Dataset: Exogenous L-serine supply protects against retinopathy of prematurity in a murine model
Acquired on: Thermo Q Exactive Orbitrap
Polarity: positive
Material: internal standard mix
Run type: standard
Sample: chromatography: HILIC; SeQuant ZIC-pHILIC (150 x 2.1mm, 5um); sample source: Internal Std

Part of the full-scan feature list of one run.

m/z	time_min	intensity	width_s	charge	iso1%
152.1067	10.35	6.7e3	24	-	-
83.0609	10.38	4.6e4	50	-	-
282.0470	10.38	1.5e4	104	-	-
213.0728	10.40	8.6e3	42	-	-
192.0320	10.40	8.1e3	26	-	-
96.9955	10.40	6.5e3	35	-	-
204.0432	10.40	6.2e3	48	-	-
323.1628	10.40	6.2e3	24	-	-
147.1125	10.43	5.9e3	90	-	-
210.8983	10.45	9.2e3	35	-	-
120.0656	10.45	7.7e3	39	-	-
167.0366	10.45	6.0e3	14	-	-
132.0654	10.45	5.9e3	13	-	-
144.9504	10.47	3.4e4	42	-	-
167.1033	10.47	2.1e4	13	-	-
318.9380	10.47	8.6e3	36	-	-
221.8968	10.47	7.3e3	104	-	-
83.0497	10.47	7.1e3	18	-	-
231.0653	10.47	7.0e3	106	-	-
391.2835	10.47	6.3e3	31	-	-
184.0600	10.47	6.0e3	44	-	-
385.1281	10.50	2.0e4	14	-	-
242.9721	10.50	2.0e4	81	-	-
116.0020	10.50	1.0e4	39	-	-
352.9082	10.50	8.1e3	39	-	-
264.9540	10.50	7.3e3	39	-	-
264.0406	10.50	7.1e3	33	-	-
276.1071	10.50	6.0e3	39	-	-
225.0415	10.52	6.6e3	50	-	-
82.0656	10.52	5.9e3	12	-	-
244.0922	10.52	5.8e3	5	-	-
240.0003	10.54	2.3e4	110	-	-
145.0992	10.54	2.2e4	8	-	-
278.9024	10.54	1.8e4	73	-	-
220.9902	10.54	1.1e4	77	-	-
162.0757	10.54	1.1e4	17	-	-
400.8866	10.54	7.4e3	91	-	-
303.1179	10.54	7.4e3	150	-	-
286.0411	10.54	7.3e3	35	-	-
532.4386	10.54	6.9e3	39	-	-
277.0887	10.56	5.2e4	159	-	-
141.0508	10.56	1.7e4	36	-	-
249.1842	10.56	7.9e3	151	-	-
382.8761	10.56	7.0e3	43	-	-
265.0029	10.56	6.4e3	24	-	-
101.0349	10.56	6.1e3	11	-	-
188.1276	10.56	6.0e3	11	-	-
274.9309	10.59	8.6e3	47	-	-
224.0479	10.59	7.1e3	61	-	-
241.0310	10.59	6.5e3	33	-	-
177.0573	10.61	6.9e3	10	-	-
150.0264	10.63	6.0e3	22	-	-
144.0654	10.68	1.3e4	4	-	-
148.0964	10.70	3.5e4	10	-	-
145.0138	10.70	3.0e4	20	-	-
75.0877	10.73	4.2e4	10	-	-
122.1081	10.73	4.1e4	8	-	-
121.7132	10.73	1.3e4	7	-	-
78.3379	10.73	1.0e4	12	-	-
308.0900	10.73	9.7e3	10	-	-
133.9622	10.73	7.1e3	41	-	-
74.0791	10.75	2.2e4	9	-	-
82.0522	10.75	1.8e4	11	-	-
84.4297	10.75	1.3e4	11	-	-
78.3382	10.75	1.1e4	16	-	-
221.7331	10.75	1.0e4	23	-	-
182.0216	10.75	8.1e3	8	-	-
124.0411	10.75	8.0e3	176	-	-
157.2199	10.75	7.9e3	16	-	-
216.0349	10.75	7.5e3	124	-	-
69.8754	10.75	7.3e3	30	-	-
353.7460	10.75	7.3e3	23	-	-
69.8493	10.75	6.2e3	14	-	-
144.0660	10.77	5.5e4	11	-	-
200.0610	10.77	4.7e4	11	-	-
289.1451	10.77	2.7e4	8	-	-
227.0301	10.77	2.2e4	9	-	-
121.7143	10.77	2.1e4	14	-	-
122.4556	10.77	2.0e4	12	-	-
104.0740	10.77	1.8e4	12	-	-
84.4305	10.77	1.6e4	15	-	-
88.4360	10.77	1.1e4	11	-	-
160.0398	10.77	1.0e4	9	-	-
226.1063	10.77	9.0e3	9	-	-
78.3070	10.77	6.9e3	14	-	-
82.0143	10.77	6.6e3	16	-	-
115.5084	10.77	6.6e3	30	-	-
187.1437	10.77	6.5e3	84	-	-
286.1127	10.77	6.4e3	15	-	-
150.1121	10.77	6.2e3	59	-	-
573.6793	10.77	6.1e3	8	-	-
225.0320	10.79	3.9e4	11	-	-
144.9507	10.79	3.2e4	12	-	-
124.1001	10.79	1.6e4	29	-	-
146.9483	10.79	1.2e4	13	-	-
206.0401	10.79	1.0e4	12	-	-
73.0605	10.79	1.0e4	12	-	-
111.1170	10.79	9.9e3	76	-	-
158.0961	10.79	9.7e3	207	-	-
78.3373	10.79	8.9e3	23	-	-
142.0497	10.79	8.7e3	58	-	-
242.0837	10.79	8.6e3	8	-	-
111.0806	10.79	8.0e3	38	-	-
154.0971	10.79	7.9e3	30	-	-
284.3304	10.79	7.6e3	48	-	-
131.1177	10.79	7.3e3	18	-	-
462.0377	10.79	7.1e3	16	-	-
184.1076	10.79	6.6e3	34	-	-
148.0101	10.79	6.4e3	7	-	-
187.1069	10.79	6.1e3	25	-	-
75.0881	10.82	5.1e4	9	-	-
120.0779	10.82	1.5e4	14	-	-
122.0630	10.82	1.0e4	14	-	-
124.1119	10.82	8.3e3	19	-	-
108.0779	10.82	7.2e3	9	-	-
146.9476	10.84	1.6e4	76	-	-
83.0497	10.86	6.0e3	22	-	-
219.8986	10.88	6.7e3	68	-	-
147.0219	10.90	1.6e4	21	-	-
110.0602	10.90	7.0e3	18	-	-
106.0524	10.90	6.4e3	19	-	-
157.1332	10.93	2.1e4	22	-	-
113.0541	10.93	5.9e3	56	-	-
162.1121	10.93	5.9e3	16	-	-
194.0484	10.95	2.2e4	20	-	-
151.0290	10.95	1.3e4	23	-	-
144.9499	10.97	3.2e4	14	-	-
174.1597	10.97	2.4e4	193	-	-
274.1866	10.97	9.8e3	85	-	-
154.0431	10.97	9.7e3	16	-	-
115.0867	10.97	6.3e3	16	-	-
229.0676	11.00	1.8e4	22	-	-
164.9951	11.00	9.1e3	39	-	-
252.9964	11.00	6.1e3	8	-	-
249.9542	11.02	1.9e4	10	-	-
139.0264	11.02	9.1e3	18	-	-
253.9452	11.02	8.2e3	74	-	-
249.1843	11.02	7.7e3	72	-	-
132.0654	11.02	7.0e3	23	-	-
137.9836	11.02	7.0e3	22	-	-
227.9722	11.02	6.9e3	7	-	-
75.0559	11.02	6.6e3	12	-	-
126.0743	11.02	6.6e3	32	-	-
207.9862	11.02	6.4e3	6	-	-
100.0509	11.02	6.2e3	8	-	-
107.0746	11.02	6.2e3	7	-	-
224.0480	11.02	5.9e3	23	-	-
114.1128	11.02	5.9e3	188	-	-
332.5608	11.04	9.4e3	12	-	-
177.0573	11.04	7.7e3	51	-	-
244.1901	11.04	6.9e3	91	-	-
436.1957	11.04	6.7e3	23	-	-
318.9378	11.04	6.5e3	19	-	-
150.0546	11.04	6.3e3	32	-	-
240.0041	11.06	9.0e3	54	-	-
382.8759	11.06	6.0e3	25	-	-
123.0917	11.09	1.7e4	429	-	-
285.1469	11.09	8.4e3	90	-	-
270.3147	11.09	7.8e3	35	-	-
241.0309	11.09	7.7e3	15	-	-
226.0911	11.09	7.4e3	32	-	-
144.9273	11.11	3.5e4	73	-	-
122.0597	11.11	1.8e4	11	-	-
257.1852	11.11	1.7e4	14	-	-
160.9010	11.11	9.7e3	18	-	-
191.1103	11.11	9.4e3	71	-	-
299.1958	11.11	7.2e3	10	-	-
116.0820	11.11	7.0e3	118	-	-
163.0750	11.11	6.2e3	35	-	-
83.0609	11.13	3.4e4	33	-	-
263.0731	11.13	8.1e3	29	-	-
115.0755	11.13	8.0e3	37	-	-
152.1067	11.13	6.9e3	36	-	-
184.0600	11.13	6.6e3	24	-	-
196.9539	11.13	6.1e3	25	-	-
219.0970	11.13	6.0e3	16	-	-
230.1394	11.16	7.3e3	57	-	-
231.0653	11.16	7.2e3	22	-	-
286.0410	11.16	6.8e3	41	-	-
250.0856	11.16	6.3e3	32	-	-
162.9286	11.16	6.2e3	47	-	-
751.5641	11.16	6.2e3	34	-	-
277.9817	11.16	5.8e3	21	-	-
145.0133	11.18	3.2e4	50	-	-
74.1085	11.18	7.9e3	281	-	-
131.1178	11.18	6.7e3	7	-	-
532.4388	11.18	6.0e3	15	-	-
220.0195	11.20	2.5e4	10	-	-
192.0237	11.20	9.7e3	15	-	-
154.0858	11.20	7.7e3	39	-	-
135.0602	11.23	2.5e4	13	-	-
232.0509	11.23	2.4e4	11	-	-
214.0114	11.23	1.8e4	10	-	-
156.0782	11.23	1.2e4	11	-	-
235.9934	11.23	9.8e3	8	-	-
373.0859	11.23	6.8e3	7	-	-
110.0602	11.23	6.5e3	32	-	-
255.0290	11.23	6.0e3	8	-	-
254.0328	11.23	6.0e3	7	-	-
176.0558	11.25	5.1e4	10	-	-
